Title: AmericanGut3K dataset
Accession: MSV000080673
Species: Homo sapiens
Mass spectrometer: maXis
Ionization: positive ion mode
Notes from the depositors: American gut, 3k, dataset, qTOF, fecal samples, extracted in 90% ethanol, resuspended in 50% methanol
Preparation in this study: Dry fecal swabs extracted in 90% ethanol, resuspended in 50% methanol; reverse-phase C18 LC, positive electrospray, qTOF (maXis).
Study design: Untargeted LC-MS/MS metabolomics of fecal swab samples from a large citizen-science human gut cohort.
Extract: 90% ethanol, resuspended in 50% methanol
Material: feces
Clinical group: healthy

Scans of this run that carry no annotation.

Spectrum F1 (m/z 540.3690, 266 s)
540.3678: 100
538.3624: 7
537.3342: 7
121.1015: 6
168.1153: 6
436.1141: 4
436.2248: 4
417.2167: 4
428.9718: 4
420.2240: 4
244.1708: 3
341.2144: 3
386.2663: 3
88.0876: 3
154.1226: 3
270.0428: 3
342.1971: 3
269.2913: 3
243.8841: 3
388.2838: 3
119.0854: 3
218.1547: 3
515.8826: 3
533.9655: 3
388.6556: 3
229.1442: 3
258.1862: 3
297.1430: 3
390.0170: 3
453.3463: 3
89.0602: 3
420.2609: 3
143.0070: 2
284.2607: 2
482.2886: 2
507.3397: 2

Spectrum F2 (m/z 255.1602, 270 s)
195.1377: 100
255.1583: 45
239.1515: 16
139.0769: 9
199.2494: 7
109.0964: 7
137.0955: 6
210.0123: 6
196.1364: 6
237.1116: 5
107.0865: 5
238.2522: 5
127.0750: 4
154.0893: 4
151.1458: 4
155.1072: 4
175.1501: 4
107.0711: 4
177.1327: 4
237.1499: 4
120.0896: 3
193.1529: 3
195.1830: 3
197.1528: 3
149.1385: 3

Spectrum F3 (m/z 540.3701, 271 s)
540.3696: 100
538.3518: 13
232.1728: 8
177.1096: 5
191.1119: 4
506.6503: 4
274.1427: 3
375.1909: 3
154.1259: 3
203.0233: 3
447.3188: 3
289.1560: 3
428.1841: 3
466.6929: 3
117.0531: 3
139.1137: 3
478.2341: 3
142.0263: 3
538.6993: 3
215.1435: 3
497.3506: 3
506.2428: 3
277.1962: 3
359.1023: 3
508.7538: 3
309.1484: 3
199.1229: 3
325.1516: 3
504.3659: 3
538.7737: 3
260.2046: 2
261.1513: 2
275.1787: 2
453.2305: 2
457.2729: 2
473.1423: 2

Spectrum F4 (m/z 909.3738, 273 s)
909.3770: 100
905.4132: 14
569.7538: 10
521.3615: 10
466.9440: 9
131.0910: 8
430.1221: 8
507.2816: 8
906.4417: 8
540.3503: 7
552.2579: 7
905.5232: 7
301.1615: 6
429.1143: 6
487.1803: 6
522.2188: 6
565.9896: 6
156.1734: 6
681.8622: 6
187.1493: 6
776.3120: 6
132.0531: 6
233.0562: 6
627.6887: 6
639.3490: 6
239.0122: 5
369.0418: 5
371.1214: 5
536.8102: 5
543.2527: 5
812.4915: 5
475.2458: 5
482.1628: 5
622.3025: 5
631.1851: 5
766.3770: 5

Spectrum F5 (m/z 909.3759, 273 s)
909.3670: 100
89.0598: 19
193.0508: 13
430.1251: 12
906.4526: 11
238.0816: 11
297.2141: 11
177.0568: 10
905.4174: 9
907.6106: 9
387.1087: 9
422.0776: 9
433.2178: 8
458.9307: 8
803.2006: 8
217.1014: 8
329.1248: 7
111.0829: 7
133.1018: 7
420.2616: 7
722.3112: 7
177.1293: 7
206.1059: 7
444.1249: 7
448.0168: 7
203.1482: 7
474.1441: 7
532.9894: 7
662.2280: 7
741.1359: 7
239.0862: 6
665.3433: 6
851.0417: 6
173.0786: 6
894.4507: 6
127.0793: 6

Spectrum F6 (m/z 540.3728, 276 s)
540.3682: 100
325.1505: 7
213.1339: 6
398.3036: 6
166.0871: 5
150.0300: 5
256.1689: 5
232.1607: 4
257.1722: 4
379.8590: 4
289.1529: 4
496.2964: 4
481.1923: 4
180.1105: 4
243.1353: 4
538.3406: 4
83.0513: 4
133.0837: 4
487.0202: 4
155.1415: 4
155.2026: 4
159.1160: 4
299.1314: 4
503.2704: 4
277.2075: 3
297.1219: 3
359.1310: 3
251.1802: 3
402.1900: 3
216.1802: 3
458.3546: 3
523.3050: 3
241.1603: 3
315.1658: 3
522.3571: 3
266.1458: 3

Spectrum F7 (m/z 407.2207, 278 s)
407.2218: 100
263.0949: 16
387.2526: 11
113.0759: 10
206.0962: 10
371.1417: 9
189.0514: 9
234.0763: 8
405.1533: 8
226.1820: 8
231.0536: 8
294.1907: 8
373.0793: 8
107.0441: 7
204.9815: 7
225.1788: 7
297.1193: 7
345.2018: 7
356.2332: 7
95.0844: 6
305.2596: 6
377.1996: 6
173.0920: 6
197.1279: 6
208.1224: 6
405.2208: 6
156.9541: 6
234.1195: 6
250.1129: 6
283.2672: 6
356.0665: 6
159.9842: 5
310.2255: 5
371.2581: 5
401.1399: 5
145.1036: 5

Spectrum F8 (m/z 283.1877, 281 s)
283.1886: 100
222.0983: 10
175.0037: 9
107.0499: 8
224.1053: 8
251.1660: 8
223.0201: 8
219.0489: 6
177.1095: 6
179.1438: 6
196.0959: 5
81.0684: 4
209.9865: 4
251.0999: 4
189.9802: 4
149.1280: 4

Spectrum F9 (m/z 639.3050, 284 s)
639.3013: 100
636.3815: 37
301.1542: 29
429.1650: 24
637.3812: 22
637.2814: 20
431.1815: 18
133.0849: 14
370.3720: 11
328.1464: 11
102.0306: 10
353.1495: 10
541.8088: 10
635.3939: 9
375.3174: 9
621.2837: 8
233.1174: 8
516.2293: 8
557.4994: 8
168.1058: 8
89.0606: 8
196.1352: 7
299.1292: 7
432.1825: 7
417.9268: 7
615.0808: 7
147.0329: 7
461.2263: 7
630.3822: 7
117.0868: 7
298.1209: 7
185.1342: 6
139.1169: 6
325.1236: 6
355.2321: 6
507.2772: 6

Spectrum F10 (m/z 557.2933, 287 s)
557.2944: 100
175.1397: 11
555.3561: 9
461.2166: 9
133.0871: 8
501.3150: 8
516.2314: 7
325.1397: 7
343.1649: 7
494.2294: 6
512.4361: 6
225.1876: 6
233.1471: 6
441.1186: 6
554.2780: 6
99.9926: 6
159.1060: 6
193.1062: 6
519.2057: 6
542.4095: 6
171.1426: 5
283.1584: 5
217.1751: 5
505.1136: 5
107.0464: 5
177.1172: 5
215.1173: 5
223.1251: 5
281.2421: 5
414.2386: 5
406.7504: 5
384.1210: 5
462.2193: 5
147.1141: 4
177.0733: 4
182.0490: 4

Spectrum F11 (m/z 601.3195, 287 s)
601.3220: 100
599.2715: 13
387.2541: 9
585.3293: 8
409.2458: 7
131.0836: 6
321.2422: 6
259.1693: 6
539.2604: 5
254.1495: 5
555.2876: 5
295.1207: 5
388.2480: 5
109.1019: 5
216.1030: 5
252.0329: 5
97.0651: 4
225.1893: 4
359.9045: 4
506.5252: 4
444.3221: 4
117.0548: 4
472.1280: 4
490.3682: 4
171.1330: 4
174.1357: 4
257.1013: 4
398.1129: 4
472.3457: 4
589.7249: 4
591.3305: 4
102.0659: 4
173.0950: 4
389.2678: 4
503.1051: 4
89.0599: 4

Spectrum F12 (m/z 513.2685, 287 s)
461.2189: 100
513.2650: 60
443.2107: 37
489.2155: 28
462.2235: 15
425.2096: 13
255.1681: 10
407.1863: 10
192.1146: 8
410.2415: 8
511.3259: 7
89.0664: 7
496.2764: 7
409.2296: 6
364.1506: 6
294.1451: 6
96.0812: 6
383.1994: 5
388.2306: 5
439.2345: 5
463.2363: 5
490.2179: 5
234.7317: 5
262.1660: 5
507.2183: 5
511.2719: 5
163.1145: 5
473.5085: 5
125.0326: 5
426.2324: 5
265.1628: 5
470.6889: 5
197.1189: 4
284.1719: 4
336.1924: 4
373.1413: 4
